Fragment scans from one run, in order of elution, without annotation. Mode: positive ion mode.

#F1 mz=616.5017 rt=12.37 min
196.959  5
241.959  5
259.107  5
262.209  5
269.078  10
282.091  10
300.178  8
301.080  100
302.048  15
302.222  6
317.154  6
335.007  10
337.100  17
339.045  5
360.092  22
408.249  5
429.335  7
449.162  6
471.147  5
475.262  7
477.017  10
477.998  6
491.159  6
505.362  5
523.336  10
537.272  6
541.211  8
542.246  8
543.053  6
545.372  5
558.328  6
569.200  5
597.406  64
598.388  73
598.647  5
599.476  28

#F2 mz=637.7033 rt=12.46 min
301.038  19
302.069  18
302.965  34
314.365  10
335.336  18
337.117  32
350.959  9
355.096  12
356.970  100
359.049  24
360.095  32
360.991  9
361.201  22
380.003  24
382.153  15
383.033  22
383.226  11
405.991  10
410.022  42
425.147  13
446.115  10
455.085  11
456.178  9
464.147  12
483.039  37
491.058  32
495.203  10
509.082  12
511.041  14
511.191  12
512.366  15
527.240  10
590.928  9
591.461  9
609.273  15
618.357  57

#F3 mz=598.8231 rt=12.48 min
180.115  6
200.991  5
204.878  13
211.179  12
215.929  16
252.928  10
270.335  6
277.055  11
283.044  7
298.022  6
300.209  7
312.147  6
313.084  8
317.099  8
326.166  9
330.114  6
343.084  6
345.054  9
406.993  10
415.000  12
423.053  7
432.012  6
442.129  11
443.209  6
457.084  5
458.157  100
459.184  35
472.181  8
474.145  5
485.087  14
485.960  6
526.089  6
533.971  6
579.349  6
580.308  7
581.379  6

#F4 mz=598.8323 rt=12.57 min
271.991  54
291.115  18
299.178  35
311.076  28
314.181  48
319.178  19
341.335  21
359.991  33
396.084  17
400.272  64
426.022  25
437.053  34
438.866  18
441.209  15
446.178  20
458.141  100
459.215  88
471.272  30
473.241  21
483.366  25
493.053  37
498.335  22
505.170  20
514.616  20
523.303  52
538.471  35
540.178  22
552.272  26
561.386  25
562.415  31
569.583  13
579.427  10
580.340  17
581.221  23
581.468  10
582.223  23

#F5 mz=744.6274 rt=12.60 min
332.178  15
333.897  12
367.147  17
369.022  12
446.964  19
454.928  12
460.937  11
463.096  46
464.106  16
465.019  33
466.230  19
468.061  20
486.252  12
488.117  31
502.397  19
505.084  19
538.178  13
543.107  13
569.104  20
599.330  18
602.321  13
603.424  100
604.611  45
661.138  17
663.968  16
664.412  16
665.356  20
671.486  14
683.509  21
700.501  11
715.328  13
724.913  27
725.528  53
726.170  21
726.586  49
727.447  58

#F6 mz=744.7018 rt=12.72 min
269.112  12
292.053  13
309.106  25
352.899  15
400.714  18
428.932  18
449.054  18
454.334  14
463.108  54
464.029  11
490.206  32
517.230  15
546.178  13
551.019  10
602.386  15
603.430  74
603.824  11
604.392  33
604.581  25
605.210  12
633.116  12
644.340  22
659.663  10
663.190  9
665.268  23
682.426  13
683.374  20
697.307  23
699.565  11
710.303  16
712.459  10
725.417  26
726.534  42
727.069  31
727.501  100
728.541  51

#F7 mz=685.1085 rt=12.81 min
282.170  6
648.579  9
649.595  4
666.634  100
667.580  53
668.611  14

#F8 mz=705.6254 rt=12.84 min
245.053  34
365.178  24
394.085  26
419.022  28
423.084  21
423.997  22
426.102  31
441.178  32
448.897  33
451.959  28
452.960  27
508.218  28
526.386  69
526.550  22
531.312  30
544.307  47
563.499  38
580.246  37
588.182  21
589.303  21
615.028  39
616.169  26
622.136  43
631.247  23
633.430  23
645.210  25
648.709  23
661.427  25
668.329  47
684.413  22
686.490  100
687.112  21
687.386  63
688.376  52
688.542  22
689.487  24

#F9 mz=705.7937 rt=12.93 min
252.087  10
275.059  15
302.928  13
322.112  15
331.971  11
334.147  9
349.882  9
367.084  13
393.012  25
397.272  9
425.098  11
498.250  11
508.212  11
508.546  10
509.480  13
526.344  100
527.293  31
528.428  9
533.209  9
539.272  12
544.302  31
545.356  11
546.404  10
559.285  10
563.158  13
609.365  19
623.076  10
637.464  24
641.490  10
677.460  14
686.400  21
687.148  15
687.479  13
688.316  15
688.510  9
689.601  14

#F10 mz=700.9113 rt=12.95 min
197.803  9
221.803  7
275.995  13
294.960  7
307.053  11
325.066  13
353.053  12
360.995  7
363.209  8
409.059  7
419.133  10
495.023  11
506.366  8
548.232  12
583.241  7
587.367  7
588.147  11
595.319  9
596.313  8
609.184  7
639.624  22
640.377  10
654.584  13
663.458  8
664.545  19
665.735  15
666.511  12
672.487  17
681.148  14
681.273  7
681.626  14
682.627  100
683.375  68
683.725  14
684.383  20
684.544  7

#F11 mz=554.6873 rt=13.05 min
204.115  4
270.003  21
270.268  17
271.031  7
283.114  6
283.310  4
297.070  14
298.187  28
299.209  10
311.186  100
313.209  7
381.147  9
443.023  44
452.241  19
456.053  20
518.553  22
535.114  5
536.429  11

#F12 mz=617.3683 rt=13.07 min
183.053  23
276.116  65
288.959  73
312.118  45
313.022  33
314.928  34
317.066  59
329.772  63
332.928  22
334.963  100
415.053  32
427.991  42
437.079  69
440.901  38
441.121  39
458.766  32
461.272  58
472.241  43
482.147  50
484.335  25
518.397  39
520.271  45
521.209  39
534.740  40
535.338  95
536.303  55
542.272  43
559.303  31
573.272  32
591.274  46
597.372  26
597.557  23
598.206  64
598.580  53
600.334  41
615.303  42

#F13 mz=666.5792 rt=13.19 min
281.233  9
282.109  8
283.180  96
284.057  21
284.959  8
309.098  100
310.093  18
311.138  20
333.027  10
351.897  10
372.209  11
408.178  11
408.971  16
412.178  8
452.871  12
462.934  29
463.056  12
465.089  24
488.240  9
503.065  8
540.522  11
544.117  8
553.199  9
555.079  20
579.116  9
585.173  10
599.295  11
606.428  14
609.407  18
618.210  9
621.287  21
630.745  9
640.304  10
648.441  50
649.314  15
651.576  15

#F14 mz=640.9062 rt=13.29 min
236.147  27
255.089  23
272.772  22
282.116  6
282.984  72
283.187  100
284.077  54
286.990  5
291.116  22
311.209  37
333.928  14
359.053  25
360.897  15
366.150  7
368.145  6
377.209  7
428.115  27
459.019  12
463.334  18
464.271  9
469.115  19
487.815  19
497.178  28
528.271  18
529.115  15
578.708  5
593.397  14
597.020  7
606.435  13
607.460  17
611.332  6
621.301  7
621.651  17
622.148  6
624.271  9
625.365  17

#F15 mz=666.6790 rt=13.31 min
184.085  17
282.203  24
283.122  100
311.142  20
327.022  48
331.053  18
332.084  30
379.022  17
380.053  21
383.303  25
404.966  16
408.985  22
410.172  18
414.303  18
439.991  35
456.460  25
465.147  16
491.116  25
526.365  26
553.053  35
562.212  37
563.334  23
564.460  35
565.240  26
587.178  21
593.293  24
595.399  25
598.272  25
605.244  30
609.431  26
620.147  26
647.303  26
648.335  30
648.856  38
649.309  28
651.600  46

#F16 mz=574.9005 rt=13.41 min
259.072  10
276.134  17
277.125  8
280.153  28
281.170  6
294.165  4
376.091  4
394.092  5
395.094  4
510.418  7
526.361  4
527.474  4
538.420  50
539.386  27
540.408  6
545.496  3
556.401  100
557.432  41
558.403  9

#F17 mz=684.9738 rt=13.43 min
282.137  5
616.397  3
648.396  4
648.667  5
666.602  100
667.629  43
668.583  13

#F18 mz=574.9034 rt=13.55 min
259.099  19
260.105  3
263.116  3
276.172  12
277.114  13
278.196  3
280.122  25
281.145  5
298.083  4
336.143  3
375.970  3
376.231  5
394.159  9
510.446  3
526.351  7
538.409  59
539.382  24
540.397  7
556.405  100
557.353  46
558.377  15

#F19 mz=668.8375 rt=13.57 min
265.044  7
283.055  100
283.964  15
311.148  46
312.134  14
315.991  7
335.116  16
344.022  7
354.334  7
386.053  8
392.139  25
411.116  10
445.116  11
454.273  10
471.143  11
490.558  10
507.115  8
523.181  6
529.179  7
542.335  7
557.012  17
581.210  10
587.288  10
601.491  7
622.148  10
623.182  7
624.518  10
627.522  8
631.460  9
633.085  8
643.428  12
649.041  8
649.603  10
650.575  15
651.493  7
653.476  9

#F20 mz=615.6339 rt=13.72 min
234.977  18
295.053  3
302.934  5
335.015  100
336.015  12
339.176  4
340.116  4
358.209  6
424.022  5
443.105  5
501.091  4
533.049  3
534.838  3
553.365  4
597.241  4
600.178  3

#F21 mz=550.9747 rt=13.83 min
264.115  7
296.147  11
298.150  100
299.139  11
325.241  8
328.116  3
366.145  3
406.117  4
415.264  6
423.053  10
439.211  10
463.084  6
503.179  7
505.896  3

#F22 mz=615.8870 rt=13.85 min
231.897  13
233.739  4
234.990  9
273.022  12
274.908  29
290.115  11
303.115  7
303.961  14
316.083  5
317.897  9
318.089  9
329.835  16
335.048  100
377.806  10
434.209  23
483.147  14
485.084  8
505.364  6
527.245  29
533.225  10
534.313  8
534.869  8
537.489  5
557.328  59
558.242  63
569.304  9
571.365  21
582.335  20
588.397  15
596.272  15
597.178  15
598.206  26
599.553  36

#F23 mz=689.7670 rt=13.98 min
198.969  61
232.927  25
267.021  18
280.959  21
284.022  22
335.084  16
335.967  26
376.991  34
390.929  34
409.068  100
428.023  18
433.033  60
437.086  35
439.240  19
447.107  25
462.990  22
495.303  47
497.034  31
507.256  33
515.115  26
519.313  42
533.369  28
540.053  24
544.022  24
545.409  23
549.362  24
563.179  29
576.367  19
606.209  46
607.335  32
622.545  49
643.306  21
643.673  30
670.522  52
671.454  86
673.179  22

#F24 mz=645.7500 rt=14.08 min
220.958  7
268.803  13
297.053  30
310.834  41
339.115  6
360.928  26
368.137  100
369.022  18
381.115  8
381.928  33
392.958  9
422.803  8
489.147  21
492.742  63
517.177  10
521.084  19
535.084  19
536.490  21
545.086  34
557.272  18
565.209  8
587.239  11
601.459  18
615.464  5
627.110  61
628.455  5

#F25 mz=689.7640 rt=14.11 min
227.928  20
263.928  55
299.022  27
340.085  18
350.031  59
365.085  37
391.062  16
393.105  42
404.960  16
407.209  25
409.026  80
427.147  15
434.428  32
464.335  16
475.134  42
491.022  36
506.085  21
517.200  100
524.339  46
560.303  17
571.215  26
576.991  16
607.427  95
609.378  43
617.272  17
631.335  26
633.337  30
635.178  36
642.197  26
654.397  48
655.366  14
659.398  27
670.866  19
671.307  28
673.428  17
688.241  20

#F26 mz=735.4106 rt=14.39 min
385.088  29
386.121  12
501.195  100
502.180  32
503.265  6
515.181  5
517.160  4
518.134  4
519.182  69
519.800  6
520.162  22
521.240  4
533.167  4
635.346  5
652.823  16
653.322  100
653.786  6
654.352  44
655.295  10
731.408  5
733.448  6

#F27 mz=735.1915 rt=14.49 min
315.155  10
385.081  22
386.107  27
459.147  11
461.115  12
501.226  27
501.780  32
502.214  38
503.060  10
519.087  25
520.077  38
520.286  37
520.871  17
521.290  6
533.147  18
534.102  10
561.147  8
562.397  11
579.336  12
615.351  11
617.366  6
636.319  26
644.178  7
652.806  9
653.332  23
653.525  16
654.024  7
654.292  27
654.869  10
655.338  72
673.449  30
687.272  5
691.082  23
716.522  14
717.148  19
733.590  100

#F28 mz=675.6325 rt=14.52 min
188.990  23
194.958  8
249.022  42
270.084  38
283.052  17
335.960  32
349.115  16
349.990  12
387.020  9
389.866  49
400.085  18
418.803  31
421.005  57
436.990  21
474.991  28
481.031  100
505.271  11
533.241  32
540.997  21
541.338  23
542.052  11
563.178  28
563.537  5
575.522  13
585.585  30
586.210  32
594.115  7
614.460  18
628.298  7
656.490  8
657.335  20
658.303  23
658.742  19

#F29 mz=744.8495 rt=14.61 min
607.280  12
608.303  8
663.378  100
664.402  47
665.294  13
666.319  3

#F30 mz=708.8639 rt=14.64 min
510.344  4
528.390  4
607.315  30
608.278  20
663.429  100
664.312  43
665.323  5

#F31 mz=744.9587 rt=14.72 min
607.325  12
608.423  6
663.365  100
664.329  43
665.436  10

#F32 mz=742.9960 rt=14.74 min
607.268  10
608.277  9
663.392  100
664.360  38

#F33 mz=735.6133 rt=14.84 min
296.021  4
425.052  3
493.084  4
549.210  4
615.303  7
648.243  16
653.388  8
655.351  100
663.429  14
690.522  17
733.483  14
733.784  5

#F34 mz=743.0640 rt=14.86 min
607.250  16
608.293  15
609.318  5
663.342  100
664.356  51
665.415  7

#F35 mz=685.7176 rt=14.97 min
210.959  34
232.959  32
283.209  25
328.895  18
346.990  46
348.928  47
368.989  21
384.348  44
403.092  50
406.080  11
409.053  36
428.114  29
429.022  16
439.177  21
541.230  5
545.206  6
551.364  17
559.396  41
573.334  40
575.146  17
585.343  64
603.615  21
616.303  94
629.244  36
651.242  56
664.776  63
666.585  53
667.232  71
667.481  100
668.673  7
669.428  94

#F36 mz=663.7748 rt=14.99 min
261.116  3
385.897  4
439.056  3
495.063  41
496.071  8
497.106  5
505.272  3
551.210  67
552.172  46
553.111  10
553.897  3
556.714  4
562.053  6
607.286  100
608.304  30
608.723  4
619.522  7

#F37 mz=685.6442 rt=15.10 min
341.273  75
415.025  23
428.143  13
502.116  11
513.260  4
527.334  6
573.147  62
597.116  36
597.439  14
605.625  41
612.302  18
613.277  100
616.396  43
649.366  48
666.662  50
667.551  98
668.397  91

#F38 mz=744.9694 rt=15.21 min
444.975  8
469.147  5
589.460  9
603.521  3
608.147  8
609.547  7
611.334  5
615.460  6
647.491  5
661.150  8
663.261  21
664.401  100
665.319  16
666.474  11
667.289  15
667.517  6
709.303  13
743.022  4

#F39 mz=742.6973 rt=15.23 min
279.084  6
309.990  4
561.396  3
603.461  7
607.358  15
608.226  13
609.146  6
661.180  3
663.373  100
664.039  4
664.332  56
664.513  6
664.827  4
665.366  10
725.391  5

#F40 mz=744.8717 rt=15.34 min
332.960  13
431.053  12
441.023  8
465.023  6
487.146  9
551.120  14
581.334  6
607.084  12
608.227  9
639.488  21
641.305  4
647.366  33
658.335  7
663.428  21
664.342  100
665.203  24
665.446  10
716.616  26
725.398  11
725.775  15
727.615  6

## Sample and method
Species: Fungi
Mass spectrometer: amaZon X
Preparation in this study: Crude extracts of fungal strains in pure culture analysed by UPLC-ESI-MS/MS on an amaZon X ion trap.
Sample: material: crude extract of pure fungal culture; method: UPLC-ESI-MS/MS, amaZon X; setting: root endosphere isolate
Study: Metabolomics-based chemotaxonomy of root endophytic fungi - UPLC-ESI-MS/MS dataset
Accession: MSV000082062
